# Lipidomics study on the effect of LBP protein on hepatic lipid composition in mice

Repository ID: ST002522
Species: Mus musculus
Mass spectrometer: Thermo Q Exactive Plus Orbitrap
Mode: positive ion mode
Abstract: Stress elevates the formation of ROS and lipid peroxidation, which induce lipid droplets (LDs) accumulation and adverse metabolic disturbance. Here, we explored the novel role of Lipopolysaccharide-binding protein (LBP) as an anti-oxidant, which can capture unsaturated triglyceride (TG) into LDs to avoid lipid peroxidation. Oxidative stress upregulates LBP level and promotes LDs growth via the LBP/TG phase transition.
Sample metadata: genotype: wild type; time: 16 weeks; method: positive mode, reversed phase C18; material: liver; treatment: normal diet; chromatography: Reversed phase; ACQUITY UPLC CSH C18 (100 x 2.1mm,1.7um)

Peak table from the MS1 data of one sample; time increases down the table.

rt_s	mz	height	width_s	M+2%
98	344.2443	8.2e4	38	-
98	548.2971	8.1e4	24	-
98	251.9820	7.3e4	9	-
98	283.2835	7.3e4	9	-
98	383.2805	5.9e4	24	-
98	537.1688	5.8e4	26	-
100	573.3054	4.8e5	12	-
100	1085.6595	2.1e5	8	-
100	360.9788	1.7e5	9	-
100	1101.6314	1.5e5	6	-
100	215.1289	1.4e5	458	-
100	299.2228	1.3e5	58	-
100	554.2905	1.2e5	8	-
100	279.6480	1.1e5	13	-
100	255.1237	9.8e4	25	-
100	315.2540	8.9e4	10	-
100	1109.6588	8.8e4	5	-
100	799.4287	7.8e4	8	-
100	366.1104	7.4e4	58	-
100	226.0510	6.5e4	20	-
100	300.2180	5.9e4	21	-
101	524.2771	9.9e5	12	-
101	452.2790	6.5e5	12	-
101	448.3439	4.2e5	12	-
101	400.3072	2.3e5	10	-
101	1061.6583	2.1e5	9	-
101	571.3612	1.9e5	13	-
101	356.2803	1.4e5	9	-
101	570.2595	1.2e5	12	-
101	370.3330	1.0e5	19	-
101	628.2943	9.8e4	14	-
101	572.4909	9.1e4	22	-
101	264.1970	7.5e4	115	-
101	520.5604	7.5e4	9	-
101	323.2229	7.1e4	51	-
101	201.1130	6.4e4	35	-
102	555.2952	5.7e5	12	-
102	291.0712	4.2e5	59	-
102	610.3126	3.8e5	12	-
102	540.2517	3.7e5	12	-
102	424.3437	3.6e5	11	-
102	626.2858	3.2e5	12	-
102	604.2958	3.0e5	12	-
102	546.2589	2.8e5	12	-
102	595.2886	1.6e5	13	-
102	281.2124	1.5e5	183	-
102	579.3911	1.2e5	9	-
102	1077.6326	1.1e5	5	-
102	253.0119	9.0e4	35	-
102	532.4231	8.7e4	52	-
102	678.2999	8.6e4	13	-
102	251.1653	8.3e4	24	-
102	372.3490	8.1e4	11	-
102	217.1961	7.8e4	47	-
102	300.2628	6.7e4	20	-
102	360.2759	6.1e4	40	-
102	385.2963	5.8e4	19	-
104	895.7193	2.5e5	15	-
104	562.2331	2.1e5	10	-
104	301.5478	1.5e5	9	-
104	687.2055	1.0e5	215	-
104	442.3547	1.0e5	9	-
104	516.2513	1.0e5	11	-
104	314.2787	1.0e5	24	-
104	252.2050	9.4e4	55	-
104	611.2608	9.2e4	9	-
104	211.1338	8.9e4	20	-
104	364.2624	8.4e4	11	-
104	343.1553	7.6e4	20	-
104	211.0975	7.5e4	29	-
104	672.2838	7.3e4	8	-
104	404.3025	6.9e4	38	-
104	740.2699	6.4e4	8	-
104	904.8348	5.7e4	15	-
105	520.2833	3.5e5	11	-
105	897.7340	3.2e5	19	-
105	581.3112	3.1e5	11	-
105	511.3055	1.1e5	11	-
105	530.2902	1.1e5	8	-
105	410.3049	9.2e4	16	-
105	394.3313	8.3e4	11	-
105	329.3257	7.9e4	52	-
105	474.2615	7.6e4	7	-
105	392.3149	7.1e4	13	-
105	239.1289	6.6e4	15	-
105	528.1640	5.9e4	19	-
106	298.2752	9.7e5	12	-
106	320.2572	8.8e5	11	-
106	343.3332	5.7e5	11	-
106	339.2907	3.5e5	16	-
106	599.3222	3.4e5	11	-
106	485.2894	2.5e5	11	-
106	528.3112	1.5e5	16	-
106	272.2958	1.2e5	17	-
106	339.3019	1.0e5	8	-
106	324.2910	9.4e4	15	-
106	325.2022	8.6e4	48	-
106	348.2891	8.4e4	14	-
106	346.2725	7.4e4	8	-
106	264.2415	6.5e4	33	-
106	306.0509	6.5e4	40	-
106	544.4600	5.7e4	12	-
108	482.3263	1.0e6	11	-
108	280.2646	9.2e5	11	-
108	500.2771	3.2e5	14	-
108	498.2852	1.8e5	16	-
108	342.3119	1.5e5	10	-
108	467.2793	1.4e5	11	-
108	519.4112	1.1e5	26	-
108	245.2275	1.1e5	15	-
108	244.1918	6.9e4	19	-
108	385.3801	6.7e4	9	-
108	225.1131	6.3e4	42	-
109	584.3153	8.3e5	10	-
109	527.3826	9.0e4	8	-
109	507.2712	7.5e4	9	-
109	392.2895	7.1e4	18	-
109	385.3390	5.9e4	18	-
109	537.1689	5.7e4	12	-
110	332.3172	7.2e4	10	-
112	546.2996	9.5e4	10	-
113	508.3425	6.0e5	15	-
113	364.1229	3.2e5	6	-
113	342.1409	1.7e5	4	-
113	318.3171	1.4e5	10	-
113	573.9032	1.4e5	8	-
113	513.8454	1.4e5	6	-
113	554.8715	1.1e5	18	-
113	505.3120	7.9e4	23	-
116	300.2910	1.8e5	12	-
117	374.3644	9.6e4	11	-
117	296.9721	6.6e4	14	-
117	283.2838	5.7e4	11	-
119	330.3380	3.3e5	11	-
119	260.2385	3.1e5	8	-
119	368.2213	2.2e5	11	-
119	352.2473	9.6e4	12	-
119	226.9525	8.0e4	6	-
119	614.4866	5.6e4	8	-
120	400.3437	3.2e5	12	-
120	375.3232	2.4e5	14	-
120	600.4718	1.1e5	11	-
120	644.4985	8.7e4	10	-
120	466.2954	8.4e4	7	-
120	255.9452	5.9e4	14	-
121	344.2809	1.2e5	54	-
121	239.1651	1.1e5	25	-
121	330.3015	8.5e4	10	-
121	264.9620	7.9e4	18	-
123	648.2834	2.7e5	12	-
123	716.2706	2.6e5	12	-
123	556.4447	2.1e5	11	-
123	526.4335	1.6e5	37	-
123	663.4581	1.3e5	20	-
123	860.4423	1.2e5	9	-
123	530.3250	1.2e5	25	-
123	314.2417	8.3e4	8	-
124	1029.6333	7.1e5	8	21
124	515.3154	4.7e5	9	-
124	616.2921	2.9e5	11	-
124	765.9909	2.5e5	9	-
124	595.2604	2.5e5	11	-
124	596.2670	2.5e5	9	-
124	580.3635	2.2e5	14	-
124	235.2068	2.1e5	458	-
124	572.3736	2.1e5	12	-
124	526.8079	1.7e5	7	-
124	618.2507	1.5e5	15	-
124	325.2387	1.2e5	455	-
124	369.2649	1.2e5	61	-
124	241.1446	1.1e5	289	-
124	479.3328	1.1e5	12	-
124	732.2418	1.1e5	8	-
124	302.3064	1.1e5	20	-
124	315.2733	9.7e4	5	-
124	288.1612	9.2e4	8	-
124	269.1392	7.9e4	10	-
125	991.6764	1.0e6	7	-
125	1039.6754	7.3e5	11	26
125	654.2995	3.1e5	14	-
125	285.2072	2.2e5	180	-
125	1081.6482	2.2e5	8	-
125	599.4422	2.2e5	9	-
125	775.4289	1.8e5	8	-
125	231.1236	1.8e5	11	-
125	546.4020	1.7e5	12	-
125	609.3113	1.7e5	9	-
125	638.2748	1.6e5	14	-
125	293.2961	1.5e5	14	-
125	468.3920	1.4e5	14	-
125	659.2531	1.3e5	14	-
125	564.3169	1.3e5	12	-
125	278.2488	1.3e5	20	-
125	1055.6471	1.2e5	14	-
125	255.1601	1.2e5	16	-
125	228.2696	1.2e5	23	-
125	268.1998	1.1e5	19	-
125	281.1759	1.1e5	452	-
125	554.3956	1.0e5	8	-
125	357.6802	1.0e5	12	-
